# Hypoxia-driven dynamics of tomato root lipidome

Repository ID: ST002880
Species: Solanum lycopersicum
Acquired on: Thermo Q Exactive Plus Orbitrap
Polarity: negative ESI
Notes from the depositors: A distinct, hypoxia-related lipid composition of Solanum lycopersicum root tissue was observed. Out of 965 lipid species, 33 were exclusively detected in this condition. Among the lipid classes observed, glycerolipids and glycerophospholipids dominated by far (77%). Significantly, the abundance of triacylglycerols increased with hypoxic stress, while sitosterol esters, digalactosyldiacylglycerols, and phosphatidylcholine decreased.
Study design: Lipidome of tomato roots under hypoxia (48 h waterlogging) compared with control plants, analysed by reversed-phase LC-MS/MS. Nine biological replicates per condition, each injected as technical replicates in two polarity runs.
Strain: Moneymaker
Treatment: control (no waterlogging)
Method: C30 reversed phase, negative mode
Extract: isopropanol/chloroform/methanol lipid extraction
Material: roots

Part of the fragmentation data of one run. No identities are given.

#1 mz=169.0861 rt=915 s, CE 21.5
71.0487, 11 / 97.0644, 7 / 104.0972, 6 / 125.0958, 100 / 147.9318, 5 / 165.8043, 6 / 169.0859, 40

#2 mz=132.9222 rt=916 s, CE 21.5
100.9322, 6 / 115.9193, 100 / 116.9195, 5 / 132.9221, 20

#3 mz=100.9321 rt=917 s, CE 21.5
71.1395, 5 / 100.9321, 100

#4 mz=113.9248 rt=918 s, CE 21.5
59.0487, 3 / 68.9942, 94 / 69.9976, 84 / 80.9728, 2 / 97.9299, 9 / 113.9249, 100

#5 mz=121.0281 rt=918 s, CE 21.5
52.9898, 4 / 71.0444, 3 / 88.1173, 3 / 121.0282, 100

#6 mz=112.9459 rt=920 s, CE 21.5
68.9942, 100

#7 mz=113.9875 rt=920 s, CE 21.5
59.0489, 3 / 68.9942, 100 / 69.9976, 79 / 79.1144, 3 / 97.9299, 14 / 113.9875, 19

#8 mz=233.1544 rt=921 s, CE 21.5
53.6501, 2 / 70.4446, 14 / 80.5260, 2 / 90.1508, 2 / 95.3231, 2 / 124.5774, 2 / 155.2705, 2 / 189.1590, 2 / 233.1543, 100

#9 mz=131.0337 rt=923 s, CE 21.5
85.0641, 12 / 87.0436, 25 / 99.9243, 31 / 113.9249, 100 / 131.0339, 10

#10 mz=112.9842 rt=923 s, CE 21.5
68.9942, 100 / 112.9842, 10

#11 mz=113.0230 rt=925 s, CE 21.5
68.9942, 100

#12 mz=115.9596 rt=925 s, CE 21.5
99.9243, 100 / 100.9246, 5 / 115.9580, 5

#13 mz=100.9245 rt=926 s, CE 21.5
70.9393, 9 / 100.9245, 100

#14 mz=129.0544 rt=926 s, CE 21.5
57.6859, 40 / 67.2659, 32 / 75.2892, 36 / 76.5371, 35 / 79.5959, 36 / 82.6642, 34 / 85.0278, 38 / 97.2637, 41 / 97.2690, 68 / 99.9242, 100

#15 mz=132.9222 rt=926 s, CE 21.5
100.9322, 7 / 115.9193, 100 / 116.9195, 5 / 132.9221, 20

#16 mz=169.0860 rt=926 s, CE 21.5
71.0487, 13 / 125.0593, 7 / 125.0958, 100 / 169.0862, 34

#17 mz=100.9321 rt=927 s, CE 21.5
99.9243, 34 / 100.8975, 1 / 100.9033, 1 / 100.9245, 33 / 100.9321, 100 / 100.9633, 1

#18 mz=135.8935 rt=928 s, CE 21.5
70.0857, 4 / 93.0331, 5 / 99.9241, 5 / 99.9322, 5 / 135.8934, 100

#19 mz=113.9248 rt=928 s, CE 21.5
59.0484, 2 / 68.9943, 71 / 69.9976, 61 / 97.9299, 11 / 113.9249, 100

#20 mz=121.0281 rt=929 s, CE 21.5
54.8502, 3 / 64.7986, 3 / 69.6173, 3 / 71.1148, 7 / 71.1184, 10 / 121.0281, 100

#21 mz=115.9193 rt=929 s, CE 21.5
99.9243, 11 / 115.9193, 100

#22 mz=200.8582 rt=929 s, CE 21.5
99.9243, 7 / 200.8582, 100

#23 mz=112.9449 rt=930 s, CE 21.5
68.9942, 100

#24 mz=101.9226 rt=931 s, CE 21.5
69.9896, 43 / 88.9807, 4 / 99.9243, 100 / 101.9226, 85

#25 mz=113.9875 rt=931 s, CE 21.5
59.0486, 2 / 68.9942, 100 / 69.9976, 85 / 97.9299, 19 / 113.9875, 15

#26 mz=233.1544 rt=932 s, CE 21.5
77.8949, 2 / 93.9539, 2 / 110.9526, 2 / 188.9413, 3 / 233.1543, 100

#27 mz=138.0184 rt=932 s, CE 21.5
52.9973, 4 / 62.9707, 4 / 108.0205, 5 / 135.0715, 4 / 138.0184, 100

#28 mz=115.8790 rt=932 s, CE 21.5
99.9243, 100 / 115.8820, 6

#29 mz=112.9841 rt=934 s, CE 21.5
68.9942, 100 / 112.9841, 10

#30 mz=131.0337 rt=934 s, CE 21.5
82.0103, 6 / 85.0644, 10 / 87.0436, 27 / 99.9243, 40 / 102.0852, 6 / 113.0225, 8 / 113.9248, 100 / 122.1208, 6 / 131.0340, 11

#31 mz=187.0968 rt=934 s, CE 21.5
73.0816, 4 / 99.9241, 6 / 102.0126, 5 / 113.9251, 5 / 125.0959, 46 / 142.8965, 11 / 143.8979, 12 / 158.8919, 16 / 159.8935, 22 / 187.0970, 100

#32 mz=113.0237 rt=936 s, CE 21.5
68.9942, 100

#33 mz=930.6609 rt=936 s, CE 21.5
116.9514, 3 / 156.8623, 3 / 158.9740, 4 / 255.2335, 14 / 277.2171, 53 / 418.4720, 3 / 452.2810, 6 / 487.1154, 3 / 594.5028, 3 / 712.4931, 100

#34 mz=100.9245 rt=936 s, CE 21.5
67.9915, 2 / 70.9384, 11 / 100.9245, 100

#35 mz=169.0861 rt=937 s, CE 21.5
82.8952, 6 / 83.0487, 7 / 125.0956, 100 / 143.8120, 7 / 169.0859, 37

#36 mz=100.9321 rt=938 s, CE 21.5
99.9243, 36 / 100.9038, 1 / 100.9245, 36 / 100.9321, 100

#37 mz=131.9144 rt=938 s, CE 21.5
99.9243, 13 / 100.9320, 5 / 115.9193, 100

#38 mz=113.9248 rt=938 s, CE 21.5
59.0486, 3 / 68.9942, 80 / 69.9976, 72 / 97.9298, 11 / 107.0009, 2 / 113.9249, 100

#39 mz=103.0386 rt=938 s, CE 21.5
57.0330, 100 / 59.0485, 38 / 65.9594, 14 / 100.9243, 25 / 103.0387, 17

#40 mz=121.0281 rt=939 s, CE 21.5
59.2636, 3 / 65.4914, 4 / 71.1137, 8 / 71.1176, 12 / 71.1337, 3 / 83.4295, 3 / 83.4688, 3 / 116.4671, 4 / 121.0281, 100

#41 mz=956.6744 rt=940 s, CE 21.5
82.0589, 5 / 279.2328, 71 / 476.2804, 4 / 738.5082, 100

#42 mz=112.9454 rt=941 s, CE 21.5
68.9942, 100

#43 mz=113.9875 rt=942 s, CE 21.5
68.9942, 100 / 69.9975, 96 / 74.0863, 2 / 97.9298, 13 / 113.9874, 16

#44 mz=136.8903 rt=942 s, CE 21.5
93.0329, 17 / 93.0443, 5 / 117.1483, 3 / 136.8905, 100

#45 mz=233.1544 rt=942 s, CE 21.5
50.9130, 2 / 188.9415, 4 / 233.1543, 100

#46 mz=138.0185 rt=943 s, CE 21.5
68.9392, 3 / 94.0464, 4 / 108.0201, 9 / 138.0184, 100

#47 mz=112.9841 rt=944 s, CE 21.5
68.9942, 100 / 112.9841, 10

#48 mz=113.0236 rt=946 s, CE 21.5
68.9942, 100

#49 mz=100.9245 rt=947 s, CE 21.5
70.9364, 3 / 70.9404, 4 / 83.9295, 2 / 100.9245, 100

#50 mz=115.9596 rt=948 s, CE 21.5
70.9380, 13 / 99.9243, 100

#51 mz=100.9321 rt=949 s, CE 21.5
54.9437, 1 / 100.9321, 100

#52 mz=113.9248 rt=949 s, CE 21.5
57.0329, 2 / 59.0487, 2 / 68.9942, 60 / 69.9976, 49 / 97.9298, 12 / 113.9248, 100

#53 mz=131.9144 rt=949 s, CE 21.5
99.9242, 11 / 100.9321, 6 / 115.9193, 100

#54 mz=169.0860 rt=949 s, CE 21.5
51.0109, 6 / 71.0487, 9 / 125.0958, 100 / 169.0864, 40

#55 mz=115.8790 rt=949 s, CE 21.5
99.9243, 100 / 115.8819, 6

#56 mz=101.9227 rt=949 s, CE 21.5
53.0112, 3 / 70.9741, 13 / 99.9242, 100 / 101.9226, 73

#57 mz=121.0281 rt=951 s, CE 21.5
52.6705, 3 / 53.2002, 3 / 56.5867, 3 / 59.1395, 3 / 68.1641, 4 / 70.5405, 9 / 70.5447, 18 / 100.5913, 3 / 121.0281, 100

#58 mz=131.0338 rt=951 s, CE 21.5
51.0403, 5 / 85.0642, 7 / 87.0435, 29 / 99.9244, 47 / 101.1368, 8 / 113.0234, 6 / 113.9249, 100 / 131.0336, 7

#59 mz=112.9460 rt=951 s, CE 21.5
68.9942, 100

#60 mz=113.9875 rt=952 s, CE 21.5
55.0696, 2 / 57.0330, 3 / 62.9582, 2 / 63.9814, 2 / 68.9942, 100 / 69.9976, 84 / 76.9679, 3 / 97.9297, 25 / 113.9876, 20

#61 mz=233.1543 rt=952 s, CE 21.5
52.0202, 2 / 60.0562, 2 / 65.0786, 2 / 100.9541, 2 / 149.8427, 2 / 188.9418, 2 / 233.1543, 100

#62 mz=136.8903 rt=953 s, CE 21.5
93.0330, 12 / 93.0440, 6 / 136.8904, 100

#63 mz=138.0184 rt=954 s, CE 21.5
57.9358, 5 / 58.0641, 5 / 108.0204, 8 / 111.0076, 5 / 138.0184, 100

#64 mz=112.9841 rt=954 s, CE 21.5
68.9942, 100 / 112.9842, 9

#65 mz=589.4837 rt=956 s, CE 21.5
78.9684, 2 / 332.9727, 3 / 589.4834, 100

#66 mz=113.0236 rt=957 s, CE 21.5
68.9942, 100

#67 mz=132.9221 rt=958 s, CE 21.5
100.9321, 7 / 115.9193, 100 / 116.9196, 4 / 132.9221, 19

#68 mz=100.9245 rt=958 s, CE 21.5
70.9375, 7 / 100.9245, 100

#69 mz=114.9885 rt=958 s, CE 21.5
68.9942, 22 / 97.9298, 15 / 99.9243, 100 / 114.9884, 3

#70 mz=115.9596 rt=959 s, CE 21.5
99.9243, 100 / 115.9605, 6

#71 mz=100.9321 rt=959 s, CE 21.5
99.9243, 33 / 100.8954, 1 / 100.9018, 1 / 100.9245, 30 / 100.9321, 100 / 100.9655, 1

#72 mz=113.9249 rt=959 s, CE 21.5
52.9914, 1 / 59.0486, 2 / 68.9942, 51 / 69.9976, 45 / 97.9298, 10 / 113.9249, 100

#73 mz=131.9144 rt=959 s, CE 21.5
99.9244, 9 / 100.9323, 6 / 115.9193, 100

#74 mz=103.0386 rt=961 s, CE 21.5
57.0330, 100 / 59.0486, 27 / 100.9243, 45 / 103.0386, 38

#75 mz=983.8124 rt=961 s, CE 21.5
69.5326, 100 / 69.5370, 47 / 74.8307, 9 / 97.2688, 15 / 116.3396, 10 / 132.0754, 9 / 143.2573, 9 / 173.7337, 9 / 366.5753, 15 / 380.7059, 11 / 404.1458, 13

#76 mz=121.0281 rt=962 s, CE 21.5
102.0763, 3 / 113.9280, 4 / 121.0282, 100

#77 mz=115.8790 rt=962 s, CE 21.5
71.0851, 5 / 99.9243, 100

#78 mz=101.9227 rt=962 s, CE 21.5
68.0725, 3 / 72.9176, 3 / 99.9242, 100 / 101.9226, 57

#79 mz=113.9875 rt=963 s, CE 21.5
50.0507, 2 / 57.0330, 2 / 59.0487, 4 / 68.9942, 100 / 69.9976, 76 / 97.9297, 23 / 113.9875, 17

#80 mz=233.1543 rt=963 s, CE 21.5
52.9845, 2 / 61.9705, 1 / 87.9832, 2 / 94.1038, 2 / 188.9421, 2 / 201.9400, 2 / 233.1543, 100

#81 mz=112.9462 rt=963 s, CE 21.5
68.9942, 100

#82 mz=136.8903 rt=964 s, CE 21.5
93.0329, 14 / 93.0443, 9 / 98.9234, 3 / 120.8471, 3 / 136.8904, 100

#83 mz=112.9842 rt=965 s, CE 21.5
68.9942, 100 / 112.9842, 11

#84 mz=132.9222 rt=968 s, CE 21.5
100.9321, 8 / 115.9193, 100 / 116.9197, 4 / 132.9221, 21

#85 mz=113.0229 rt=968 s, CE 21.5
68.9942, 100

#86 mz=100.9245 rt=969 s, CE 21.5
70.9380, 8 / 100.9246, 100

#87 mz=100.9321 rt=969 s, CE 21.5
99.9243, 36 / 100.9245, 34 / 100.9321, 100 / 100.9668, 1

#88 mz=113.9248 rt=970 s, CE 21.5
59.0486, 1 / 68.9942, 50 / 69.9976, 42 / 97.9299, 11 / 113.9248, 100

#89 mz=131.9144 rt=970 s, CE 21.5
99.9243, 10 / 100.9321, 7 / 115.9193, 100

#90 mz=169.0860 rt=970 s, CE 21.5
63.4978, 6 / 72.1987, 5 / 84.1678, 6 / 96.8271, 6 / 97.2681, 20 / 125.0957, 100 / 143.2797, 6 / 169.0866, 32

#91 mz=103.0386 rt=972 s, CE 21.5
57.0331, 100 / 59.0485, 22 / 99.9243, 27 / 100.9247, 29 / 103.0388, 39
